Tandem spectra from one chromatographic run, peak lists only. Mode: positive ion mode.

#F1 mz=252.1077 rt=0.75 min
95.0597/7%
120.0808/5%
136.0616/31%
137.0467/54%
138.0489/12%
149.0697/7%
161.0700/7%
177.0324/5%
198.9324/13%
200.9379/4%
203.9392/6%
216.9402/15%
234.9512/100%
235.9515/14%
236.0653/4%
236.9493/5%

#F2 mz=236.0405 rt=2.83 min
84.0803/7%
107.0489/9%
116.0489/6%
134.0612/17%
144.0431/11%
145.0473/7%
146.0586/6%
162.0558/100%
168.9282/7%
168.9756/5%
179.1202/8%
202.0170/12%
208.0262/7%
210.0446/11%
216.9434/6%
217.9946/7%
220.0297/7%
226.0158/7%
226.0456/6%
228.0559/13%

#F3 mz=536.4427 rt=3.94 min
72.0810/1%
86.0967/1%
110.0710/1%
129.1381/1%
184.0787/1%
211.1456/1%
412.3213/1%
430.3336/1%
446.8613/1%
448.2655/1%
448.3425/20%
449.3486/7%
450.3466/1%
462.3489/1%
463.3680/1%
465.3718/4%
466.3793/1%
471.2315/1%
501.4100/1%
517.3965/1%
518.4290/2%
519.4141/22%
520.3429/1%
520.4178/9%
521.4225/2%
534.2839/1%
534.4284/1%
536.4426/100%

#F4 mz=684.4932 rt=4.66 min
137.0596/5%
206.1197/10%
666.4745/5%
682.4881/8%
684.4976/100%

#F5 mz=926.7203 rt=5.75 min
923.0117/2%
924.7062/2%
926.7197/100%

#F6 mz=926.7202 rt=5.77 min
923.0110/1%
924.7192/1%
926.7200/100%

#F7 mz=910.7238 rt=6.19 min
437.1948/1%
892.7159/1%
893.7043/1%
908.7108/4%
910.7251/100%

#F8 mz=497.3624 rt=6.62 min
133.1001/5%
193.1608/4%
201.1684/3%
440.3657/4%
495.3145/13%
497.3603/100%

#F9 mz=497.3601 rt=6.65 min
107.0863/6%
111.0808/5%
121.1020/5%
145.1038/5%
161.1336/4%
189.1625/6%
330.8924/5%
439.3658/5%
495.3077/15%
497.3597/100%

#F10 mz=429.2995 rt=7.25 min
134.1043/4%
149.0968/7%
159.1168/4%
215.1847/5%
395.2238/5%
413.2345/5%
429.2963/100%

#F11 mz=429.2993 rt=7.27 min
135.1150/6%
353.2031/6%
427.2983/4%
429.2975/100%

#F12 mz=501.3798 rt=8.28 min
501.3809/100%

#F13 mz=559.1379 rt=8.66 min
225.0628/13%
227.0422/5%
285.0132/8%
287.0120/7%
299.0646/5%
300.0633/6%
301.0633/7%
356.0791/12%
357.0765/14%
358.0728/7%
559.1355/100%

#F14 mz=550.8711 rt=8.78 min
87.0448/100%
299.0680/22%
530.3475/21%

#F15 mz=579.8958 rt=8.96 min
87.0450/100%
240.9217/20%
341.2092/15%
422.8363/16%
559.3673/26%
559.8807/18%

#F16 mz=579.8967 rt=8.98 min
87.0449/100%
88.0439/16%
203.1306/21%
559.3701/23%

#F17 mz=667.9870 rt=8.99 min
117.0925/94%
175.1368/57%
233.1776/87%
622.0387/100%

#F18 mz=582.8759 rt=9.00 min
87.0450/17%
203.1337/6%
417.2566/7%
559.3729/10%
559.8699/7%
582.8775/100%

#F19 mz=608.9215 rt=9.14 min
87.0446/100%
203.1314/13%
261.1802/10%
402.8239/8%
417.2463/9%
475.2995/16%
588.3989/18%
588.8873/10%

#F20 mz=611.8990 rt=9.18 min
87.0452/27%
200.9537/6%
319.2159/4%
341.2024/5%
417.2656/5%
475.2898/5%
588.3926/16%
588.8981/7%
611.8979/100%

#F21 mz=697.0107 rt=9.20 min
117.0925/100%
175.1340/52%
233.1830/55%

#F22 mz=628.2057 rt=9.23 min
73.0485/7%
149.0474/8%
167.0586/12%
223.0672/56%
224.0682/13%
225.0475/30%
226.0495/6%
281.0567/11%
285.0138/51%
286.0115/7%
297.0876/9%
299.0675/56%
300.0665/19%
301.0610/6%
341.0238/7%
355.0758/100%
356.0760/35%
357.0750/22%
358.0679/5%
359.0343/30%
360.0347/14%
361.0334/9%
371.1051/26%
372.1085/10%
373.0875/9%
429.0917/11%
430.0957/5%
445.1327/5%

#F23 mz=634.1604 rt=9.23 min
158.9699/9%
223.0667/12%
224.0692/11%
225.0505/6%
226.0666/7%
226.9537/18%
227.0478/13%
285.0138/8%
300.0726/6%
301.0677/13%
302.0620/9%
355.0745/6%
356.0793/12%
357.0688/20%
358.0759/17%
359.0265/8%
359.0694/11%
373.1055/8%
374.1046/8%
390.8636/5%
631.4236/10%
634.1591/100%

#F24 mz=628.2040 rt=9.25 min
73.0475/9%
91.0581/6%
149.0480/4%
167.0587/11%
223.0679/49%
224.0669/13%
225.0468/28%
226.0476/5%
267.0016/5%
281.0541/9%
285.0150/39%
286.0148/10%
287.0092/5%
297.0872/10%
299.0675/52%
300.0674/17%
301.0631/8%
303.0236/4%
341.0222/5%
355.0745/100%
356.0760/36%
357.0733/17%
359.0334/25%
360.0348/7%
361.0356/5%
371.1065/21%
373.0934/7%
429.0947/9%

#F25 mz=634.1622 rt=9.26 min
87.0453/13%
158.9691/6%
223.0672/7%
224.0694/14%
225.0650/7%
226.9507/12%
227.0447/7%
287.0089/6%
299.0624/12%
300.0668/9%
301.0571/6%
302.0644/6%
355.0732/10%
356.0763/17%
357.0770/30%
358.0761/17%
359.0772/7%
361.0347/8%
362.0319/7%
373.1014/8%
374.1104/10%
631.4118/16%
634.1584/100%

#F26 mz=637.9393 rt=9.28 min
87.0455/100%
158.9677/35%
203.1271/23%
226.9538/28%
458.8409/17%
533.3394/17%
617.4224/31%
635.1563/83%
636.1599/32%

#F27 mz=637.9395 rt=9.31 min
87.0453/100%
117.0948/10%
145.0881/6%
175.1310/6%
203.1298/18%
226.9541/21%
233.1768/6%
309.2777/5%
417.2556/6%
475.2875/5%
617.4180/22%
617.9330/5%
618.4111/7%
635.1535/10%
636.1526/9%

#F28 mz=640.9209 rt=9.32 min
87.0454/30%
88.0503/3%
89.0614/2%
203.1328/6%
261.1749/3%
310.3187/2%
327.3408/2%
341.1969/4%
417.2527/3%
475.2844/2%
617.4172/14%
617.9131/5%
639.4182/3%
640.9210/100%

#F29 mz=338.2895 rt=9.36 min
134.0985/29%
135.1001/5%
266.1932/5%
267.1989/5%
338.2914/100%

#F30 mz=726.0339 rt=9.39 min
87.0454/44%
117.0924/97%
175.1373/100%
203.1354/47%
320.8756/38%
487.3313/43%
599.4281/43%

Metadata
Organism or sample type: Mus musculus
Instrument: maXis
Study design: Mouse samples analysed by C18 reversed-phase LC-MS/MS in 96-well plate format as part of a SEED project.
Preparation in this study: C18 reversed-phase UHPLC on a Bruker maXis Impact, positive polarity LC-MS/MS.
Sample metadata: method: C18 reversed-phase UHPLC, positive mode, maXis Impact
Dataset: SEED - select analysis files
MassIVE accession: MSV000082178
